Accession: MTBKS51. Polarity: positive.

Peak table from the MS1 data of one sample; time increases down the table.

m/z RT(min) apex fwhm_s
661.237 14.15 8.0e1 9
658.520 14.16 1.3e2 17
526.438 14.16 1.3e2 58
529.446 14.17 4.8e1 7
352.324 14.18 7.8e1 20
556.441 14.18 4.1e1 6
468.389 14.18 3.9e1 3
440.361 14.19 7.2e1 5
615.494 14.19 5.8e1 20
408.368 14.19 4.9e1 4
747.570 14.19 4.7e1 11
439.402 14.19 4.4e1 7
542.436 14.21 4.5e1 15
512.429 14.22 5.0e1 5
482.411 14.23 1.0e2 23
356.390 14.23 5.0e1 6
335.285 14.23 4.4e1 18
436.396 14.23 4.2e1 8
527.443 14.24 5.1e1 30
465.406 14.24 4.7e1 13
141.959 14.25 7.2e1 6
540.454 14.25 4.0e1 3
424.378 14.26 6.8e1 11
678.266 14.26 4.1e1 10
487.373 14.26 3.8e1 13
422.387 14.27 4.6e1 5
661.241 14.27 1.0e2 7
102.131 14.27 4.4e1 5
377.330 14.27 3.9e1 18
241.890 14.27 3.7e1 4
661.233 14.28 9.8e1 4
482.415 14.28 9.7e1 6
498.413 14.28 5.6e1 3
468.393 14.28 3.9e1 6
571.460 14.29 4.7e1 5
476.427 14.29 4.3e1 18
452.414 14.30 9.5e1 10
450.407 14.30 5.7e1 3
424.385 14.31 5.4e1 5
421.359 14.32 4.3e1 19
496.433 14.33 6.6e1 10
410.359 14.33 7.9e1 15
366.325 14.33 4.8e1 18
443.337 14.33 4.2e1 10
439.396 14.33 4.0e1 4
408.366 14.34 5.9e1 4
450.415 14.34 4.6e1 6
572.443 14.34 4.4e1 3
141.963 14.36 8.0e1 11
313.911 14.36 3.7e1 7
452.408 14.37 9.8e1 9
366.320 14.37 4.7e1 6
570.467 14.38 1.3e2 13
614.486 14.38 1.2e2 7
465.412 14.38 4.7e1 8
653.271 14.39 8.9e1 7
154.984 14.39 6.2e1 4
498.404 14.39 5.4e1 8
422.377 14.39 4.1e1 7
572.456 14.40 6.3e1 9
241.888 14.41 4.5e1 7
153.957 14.42 4.3e1 10
584.475 14.42 4.1e1 4
657.289 14.43 3.8e1 8
423.358 14.44 4.5e1 9
380.330 14.44 3.7e1 5
615.502 14.44 4.7e1 4
487.380 14.44 4.3e1 10
165.990 14.44 4.1e1 19
151.956 14.44 3.9e1 13
186.978 14.45 8.5e1 5
746.580 14.45 5.9e1 8
462.409 14.45 4.8e1 16
482.418 14.46 1.1e2 12
496.437 14.46 6.8e1 6
571.470 14.46 4.7e1 8
453.423 14.46 4.2e1 5
484.398 14.47 8.2e1 5
496.427 14.47 5.5e1 10
478.444 14.47 5.0e1 10
443.344 14.47 3.8e1 11
475.417 14.48 4.1e1 21
421.356 14.48 3.9e1 9
450.412 14.49 4.9e1 6
142.994 14.49 3.9e1 11
141.987 14.49 6.9e1 45
540.443 14.49 4.8e1 9
658.515 14.50 1.0e2 3
653.266 14.50 9.6e1 3
158.968 14.50 4.7e1 12
452.417 14.51 1.1e2 16
528.417 14.51 8.5e1 4
241.889 14.51 4.9e1 5
427.386 14.51 4.6e1 14
149.026 14.51 4.4e1 46
528.423 14.52 8.8e1 12
186.978 14.52 8.6e1 3
654.272 14.52 7.3e1 13
408.370 14.52 5.9e1 38
476.425 14.52 5.7e1 22
615.495 14.52 5.3e1 4
616.470 14.52 4.0e1 9
313.910 14.53 4.3e1 13
484.386 14.55 8.8e1 6
492.458 14.55 4.9e1 12
424.375 14.56 6.7e1 7
628.511 14.56 4.2e1 7
158.965 14.56 4.1e1 4
658.521 14.57 8.8e1 13
257.270 14.58 6.4e1 7
335.285 14.58 5.0e1 6
468.379 14.58 3.9e1 6
490.440 14.59 4.9e1 4
367.192 14.59 4.2e1 13
450.416 14.59 4.2e1 5
443.337 14.59 3.9e1 12
454.373 14.60 5.9e1 3
366.326 14.60 4.8e1 14
335.279 14.60 4.7e1 13
396.346 14.60 4.6e1 8
530.470 14.60 4.2e1 9
512.422 14.60 5.4e1 7
480.454 14.61 6.3e1 10
421.359 14.61 4.1e1 11
636.297 14.62 6.9e1 6
746.565 14.62 5.3e1 8
380.335 14.62 3.9e1 10
639.310 14.63 1.1e2 3
478.443 14.63 7.4e1 7
506.478 14.63 4.1e1 7
388.140 14.63 4.1e1 10
529.447 14.64 6.0e1 15
542.441 14.64 5.4e1 23
674.480 14.64 4.8e1 5
387.146 14.64 4.4e1 9
528.420 14.65 7.8e1 3
498.414 14.65 6.1e1 18
780.269 14.65 5.4e1 5
450.411 14.65 5.2e1 5
615.498 14.65 5.2e1 5
556.452 14.65 4.4e1 28
313.913 14.65 4.1e1 3
721.377 14.65 6.1e1 5
584.482 14.65 4.9e1 7
724.374 14.65 4.5e1 4
479.430 14.65 4.2e1 5
578.563 14.65 3.9e1 8
724.390 14.66 5.1e1 9
672.531 14.67 4.1e1 3
572.448 14.68 6.4e1 16
462.412 14.68 4.1e1 7
165.991 14.68 4.0e1 8
464.416 14.69 7.9e1 8
636.308 14.69 6.8e1 5
410.359 14.69 6.4e1 5
492.463 14.69 5.8e1 3
790.600 14.69 4.2e1 10
506.468 14.70 4.8e1 5
502.441 14.70 4.4e1 10
424.378 14.71 6.8e1 8
485.386 14.71 3.8e1 4
257.271 14.71 7.0e1 6
498.405 14.71 6.6e1 27
721.387 14.71 6.1e1 9
572.459 14.71 6.0e1 3
696.342 14.71 4.2e1 4
780.256 14.71 4.1e1 9
639.316 14.72 1.2e2 8
478.437 14.72 8.8e1 10
512.420 14.72 5.7e1 13
142.991 14.72 4.2e1 9
659.295 14.72 4.2e1 7
481.463 14.73 3.9e1 6
380.331 14.74 4.5e1 15
600.492 14.76 5.0e1 5
616.485 14.76 4.5e1 13
524.505 14.76 4.0e1 4
426.407 14.76 3.7e1 5
480.451 14.76 7.2e1 2
450.416 14.76 5.6e1 6
479.448 14.76 3.8e1 3
746.579 14.77 5.4e1 9
445.318 14.78 3.8e1 4
141.963 14.79 1.0e2 3
564.557 14.79 4.4e1 11
576.559 14.79 3.9e1 5
562.530 14.79 3.7e1 7
464.423 14.80 6.8e1 11
142.995 14.80 3.9e1 7
716.562 14.80 3.8e1 16
313.909 14.81 4.1e1 9
165.991 14.81 3.8e1 6
223.991 14.82 1.1e2 85
526.441 14.82 9.5e1 5
440.360 14.82 6.9e1 5
454.377 14.82 6.8e1 4
524.522 14.82 4.5e1 4
518.478 14.82 4.2e1 6
505.459 14.82 4.1e1 8
556.449 14.82 6.5e1 14
